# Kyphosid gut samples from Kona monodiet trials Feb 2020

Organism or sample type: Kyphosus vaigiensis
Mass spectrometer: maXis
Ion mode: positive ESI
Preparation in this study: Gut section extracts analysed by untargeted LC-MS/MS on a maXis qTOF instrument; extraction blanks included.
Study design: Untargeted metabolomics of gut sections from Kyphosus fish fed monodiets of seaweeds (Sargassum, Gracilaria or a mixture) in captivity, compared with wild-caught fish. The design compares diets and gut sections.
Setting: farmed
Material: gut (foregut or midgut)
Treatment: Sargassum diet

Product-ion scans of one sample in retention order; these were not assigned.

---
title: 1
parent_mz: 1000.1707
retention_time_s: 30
x: [159.0300,199.0217,375.0541,393.0656,551.0875,569.0964,727.1194,745.1274,903.1553,1000.1679]
int: [21,28,100,63,93,49,68,24,40,75]

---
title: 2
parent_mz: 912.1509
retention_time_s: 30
x: [118.9708,158.9655,226.9520,242.9268,362.9272,430.9138,436.8708,504.8571,572.8436,640.8345]
int: [16,34,100,12,22,17,19,18,16,11]

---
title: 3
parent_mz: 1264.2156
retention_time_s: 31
x: [90.9763,118.9713,158.9658,174.9408,191.0769,226.9528,242.9267,254.9459,263.0169,362.9277]
int: [16,9,21,11,10,100,20,15,7,9]

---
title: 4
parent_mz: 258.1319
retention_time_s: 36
x: [84.0441,86.0952,104.1056,124.9988,155.0681,156.0718,171.0632,172.0657,184.0739,199.0585]
int: [3,4,14,23,100,7,99,5,12,4]

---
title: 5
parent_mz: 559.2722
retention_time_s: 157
x: [143.1187,171.1134,187.1103,199.1093,205.0827,215.1050,227.1025,302.1360,303.1408,389.1690]
int: [13,28,15,24,14,17,21,100,24,29]

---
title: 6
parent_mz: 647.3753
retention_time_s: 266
x: [86.0957,199.1820,217.1187,218.1231,227.1774,243.1359,284.1983,285.2055,403.2727,431.2688]
int: [13,17,100,15,26,10,40,8,16,10]

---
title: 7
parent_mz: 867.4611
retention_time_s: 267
x: [171.1129,199.1089,199.1816,227.1762,239.1042,284.1974,403.2715,437.2039,438.2082,867.4598]
int: [8,21,9,14,10,21,14,100,21,39]

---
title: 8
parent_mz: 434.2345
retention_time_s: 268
x: [86.0952,120.0813,136.0756,137.0800,171.1143,181.0980,199.1804,200.1819,227.1765,284.1981]
int: [15,21,100,16,16,14,23,8,24,12]

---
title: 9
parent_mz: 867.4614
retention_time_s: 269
x: [171.1131,199.1086,199.1818,227.1761,239.1039,284.1979,403.2723,437.2043,438.2072,867.4605]
int: [10,28,11,17,14,25,18,100,24,38]

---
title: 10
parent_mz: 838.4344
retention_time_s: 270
x: [233.1298,261.1243,262.1271,374.2087,445.2455,489.2340,558.3288,654.3132,655.3173,838.4338]
int: [52,73,13,41,18,47,18,100,39,22]

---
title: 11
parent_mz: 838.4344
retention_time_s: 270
x: [233.1293,261.1244,374.2084,445.2446,489.2352,490.2370,558.3292,654.3131,655.3154,838.4333]
int: [65,90,43,20,53,15,15,100,44,21]

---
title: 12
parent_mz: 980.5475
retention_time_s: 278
x: [199.1092,227.1756,318.1815,397.2819,431.2664,437.2038,438.2064,516.3534,544.3489,980.5441]
int: [16,10,19,11,19,100,24,17,15,42]

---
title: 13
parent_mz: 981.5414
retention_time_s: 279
x: [199.1091,227.1765,318.1815,408.1796,431.2646,437.2037,438.2075,516.3553,544.3525,981.5418]
int: [20,9,12,10,22,100,24,21,15,39]

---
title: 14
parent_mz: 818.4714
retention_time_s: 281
x: [185.1657,187.1439,215.1391,261.0925,328.2236,392.1881,427.2931,558.3388,687.3754,818.4627]
int: [14,36,92,17,100,16,47,19,16,23]

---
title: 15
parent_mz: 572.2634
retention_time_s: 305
x: [473.3273,489.3165,490.3217,491.3349,492.3407,536.3638,537.3647,554.2468,570.2454,572.2636]
int: [1,1,1,3,1,1,1,1,1,100]

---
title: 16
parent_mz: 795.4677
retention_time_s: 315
x: [156.0327,339.2694,494.2938,495.2969,496.2949,512.3041,513.3082]
int: [15,7,100,30,10,9,3]

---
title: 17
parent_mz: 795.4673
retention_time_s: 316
x: [156.0329,339.2696,494.2938,495.2974,496.2962,512.3041,513.3076]
int: [15,8,100,30,10,10,3]

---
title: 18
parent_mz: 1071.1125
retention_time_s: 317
x: [494.2939,495.2966,496.2956,512.3046,516.2766,530.3143,534.2875,552.2963,553.3005,554.2987]
int: [100,31,10,25,10,13,22,90,24,8]

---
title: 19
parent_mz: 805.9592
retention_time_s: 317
x: [156.0328,178.0146,494.2933,495.2975,516.2761,517.2797,534.2864,535.2890,552.2966,553.3013]
int: [15,13,100,29,29,11,36,13,51,15]

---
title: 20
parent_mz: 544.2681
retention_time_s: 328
x: [413.3050,425.3042,443.3141,444.3123,461.3258,462.3291,463.3304,475.3437,544.2687]
int: [4,2,14,5,73,32,6,2,100]

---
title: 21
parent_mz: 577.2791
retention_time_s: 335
x: [142.9386,457.3306,458.3396,574.2755,575.2736,577.2784]
int: [10,2,1,1,1,100]

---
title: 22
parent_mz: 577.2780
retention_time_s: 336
x: [142.9391,144.9349,160.9496,401.3008,457.3299,458.3293,475.3064,574.2791,575.2656,577.2778]
int: [15,1,1,1,3,1,1,2,1,100]

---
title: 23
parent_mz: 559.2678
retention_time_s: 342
x: [142.9388,144.9344,160.9483,440.3200,457.3323,458.3321,476.3414,556.2668,557.2537,559.2679]
int: [19,1,1,1,1,1,1,1,3,100]

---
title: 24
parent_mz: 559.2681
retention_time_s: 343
x: [142.9383,144.9346,160.9482,457.3293,458.3347,476.3393,556.2714,557.2520,559.2678]
int: [19,1,1,1,1,1,1,1,100]

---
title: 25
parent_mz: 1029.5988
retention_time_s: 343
x: [399.3267,417.3372,418.3408,435.3476,436.3517,497.2936,498.2969,515.3040,516.3074,869.6857]
int: [16,100,29,29,8,34,10,32,10,5]

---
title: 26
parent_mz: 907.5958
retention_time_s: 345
x: [399.3270,400.3306,417.3373,418.3407,435.3477,436.3510,497.2936,498.2967,515.3037,516.3068]
int: [22,7,100,30,21,6,25,8,19,6]

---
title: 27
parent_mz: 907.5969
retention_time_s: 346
x: [381.3163,399.3268,400.3308,417.3373,418.3409,435.3472,436.3513,497.2932,498.2966,515.3034]
int: [7,25,7,100,30,20,6,24,8,17]

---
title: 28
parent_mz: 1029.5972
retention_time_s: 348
x: [381.3169,399.3278,417.3376,418.3396,435.3477,436.3501,497.2934,498.2967,515.3046,516.3068]
int: [9,23,100,35,31,8,32,10,28,10]

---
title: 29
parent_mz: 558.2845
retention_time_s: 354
x: [142.9390,475.3419,540.2784,558.2838]
int: [3,1,1,100]

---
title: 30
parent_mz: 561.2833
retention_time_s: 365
x: [142.9386,144.9358,160.9501,559.2712,561.2839]
int: [16,1,1,1,100]

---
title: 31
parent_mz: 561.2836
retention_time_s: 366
x: [142.9388,144.9364,160.9490,561.2838]
int: [15,1,1,100]

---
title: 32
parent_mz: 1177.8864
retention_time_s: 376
x: [339.2698,357.2802,358.2835,359.2867,375.2907]
int: [3,100,26,3,10]

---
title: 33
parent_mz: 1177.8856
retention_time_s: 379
x: [339.2687,357.2799,358.2835,359.2857,375.2903,376.2937]
int: [4,100,27,4,11,3]

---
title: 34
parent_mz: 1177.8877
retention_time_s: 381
x: [339.2682,357.2795,358.2823,375.2894]
int: [6,100,21,11]

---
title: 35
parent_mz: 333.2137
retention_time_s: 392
x: [102.9525,104.9678,122.9793,135.1168,333.2139]
int: [8,20,13,5,100]

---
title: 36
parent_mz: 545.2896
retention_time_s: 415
x: [142.9388,144.9337,160.9497,545.2877]
int: [100,6,4,97]

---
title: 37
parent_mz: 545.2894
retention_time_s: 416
x: [142.9387,144.9350,160.9479,545.2880]
int: [100,6,3,97]

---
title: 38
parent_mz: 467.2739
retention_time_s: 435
x: [98.9837,102.0934,294.3110,311.2977,368.3539,421.2713,422.2735,439.2841]
int: [4,4,5,7,21,100,27,10]

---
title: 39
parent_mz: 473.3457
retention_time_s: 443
x: [155.0844,162.0646,473.3462]
int: [4,4,100]

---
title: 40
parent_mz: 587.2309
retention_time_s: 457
x: [482.2056,483.2193,484.2242,511.2172,512.2198,513.2107,527.2053,543.2397,572.4368,587.2283]
int: [7,8,11,14,8,6,10,18,7,100]

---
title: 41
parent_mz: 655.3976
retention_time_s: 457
x: [443.2562,501.2969,502.2943,505.2911,551.1757,563.3273,597.3588,598.3651,653.1907,655.3966]
int: [18,17,8,5,7,5,26,11,5,100]

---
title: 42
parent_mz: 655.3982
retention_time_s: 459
x: [443.2591,501.3001,551.1859,552.1849,597.3595,598.3610,599.3578,637.3775,653.1923,655.3972]
int: [10,27,17,11,28,14,6,7,12,100]

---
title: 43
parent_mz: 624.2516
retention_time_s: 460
x: [477.9915,540.0053,558.0156,622.0285]
int: [4,12,4,100]

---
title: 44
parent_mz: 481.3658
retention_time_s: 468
x: [310.3120,347.1945,481.3657]
int: [6,29,100]

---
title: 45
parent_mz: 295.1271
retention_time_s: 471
x: [207.0917,213.0909,214.0997,220.0809,221.1021,227.0880,228.0968,235.0870,241.0866,242.0940]
int: [28,34,43,27,26,26,23,57,36,100]

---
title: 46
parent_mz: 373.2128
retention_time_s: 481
x: [373.2117,373.2804]
int: [100,5]

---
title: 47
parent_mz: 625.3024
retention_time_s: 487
x: [477.9881,540.0063,552.2743,553.2759,558.0153,565.2817,566.2840,622.0282,623.0316,625.3019]
int: [7,15,24,9,5,16,8,100,24,75]

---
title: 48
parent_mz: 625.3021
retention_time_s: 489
x: [349.2130,415.9738,477.9897,540.0054,552.2707,558.0179,622.0291,623.0309,625.3018]
int: [6,3,6,14,4,3,100,24,14]

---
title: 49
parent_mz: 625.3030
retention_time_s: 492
x: [349.2115,393.9694,477.9905,540.0054,552.2732,558.0190,565.2798,622.0287,623.0313,625.3021]
int: [4,4,6,14,7,5,4,100,28,20]

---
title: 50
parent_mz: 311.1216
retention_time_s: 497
x: [221.0874,228.0829,234.0796,235.0872,236.0975,241.0867,242.0945,243.1038,249.1032,250.1110]
int: [31,49,54,100,47,39,55,38,55,80]

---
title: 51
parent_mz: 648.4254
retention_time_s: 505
x: [347.0916,410.2354,411.2364,436.2095,645.4635,648.4264]
int: [3,16,2,4,2,100]

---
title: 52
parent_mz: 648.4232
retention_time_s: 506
x: [375.2228,410.2306,411.2403,575.2324,648.4240]
int: [3,14,5,2,100]

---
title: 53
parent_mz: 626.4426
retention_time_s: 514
x: [278.2080,370.2404,388.2494,478.9937,528.4737,541.0115,608.4335,623.0331,624.0322,626.4402]
int: [9,15,13,6,7,16,10,100,25,27]

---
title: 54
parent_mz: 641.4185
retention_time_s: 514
x: [377.2434,466.4579,475.2795,533.3214,547.3352,581.3603,582.3630,583.3666,621.3938,639.4009]
int: [8,4,3,6,8,42,17,5,5,100]

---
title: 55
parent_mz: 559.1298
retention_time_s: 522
x: [123.1168,184.8887,301.0599,320.2288,334.2370,338.2405,486.4372,487.4297,557.4178,559.1298]
int: [11,4,5,6,6,7,6,5,6,100]

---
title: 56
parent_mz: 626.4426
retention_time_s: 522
x: [278.2101,327.2294,370.2409,388.2477,528.4756,541.0084,608.4315,623.0328,624.0331,626.4417]
int: [14,5,7,15,7,15,6,100,21,15]

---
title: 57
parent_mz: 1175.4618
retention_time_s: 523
x: [587.2292,588.2321,589.2447,590.2482,591.2508]
int: [44,17,100,35,7]

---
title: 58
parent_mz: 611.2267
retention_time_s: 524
x: [200.9513,327.2266,533.1959,534.1998,535.2134,536.2117,550.2596,609.2112,609.3399,611.2247]
int: [5,16,8,5,30,9,7,53,40,100]

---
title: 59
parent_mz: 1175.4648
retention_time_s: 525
x: [587.2292,588.2321,589.2444,590.2474,591.2511]
int: [56,22,100,38,7]

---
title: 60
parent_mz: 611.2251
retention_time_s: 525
x: [533.1926,535.2133,536.2160,537.2195,539.2458,550.2619,609.2123,609.2723,609.3426,611.2242]
int: [24,20,11,13,8,8,87,22,26,100]
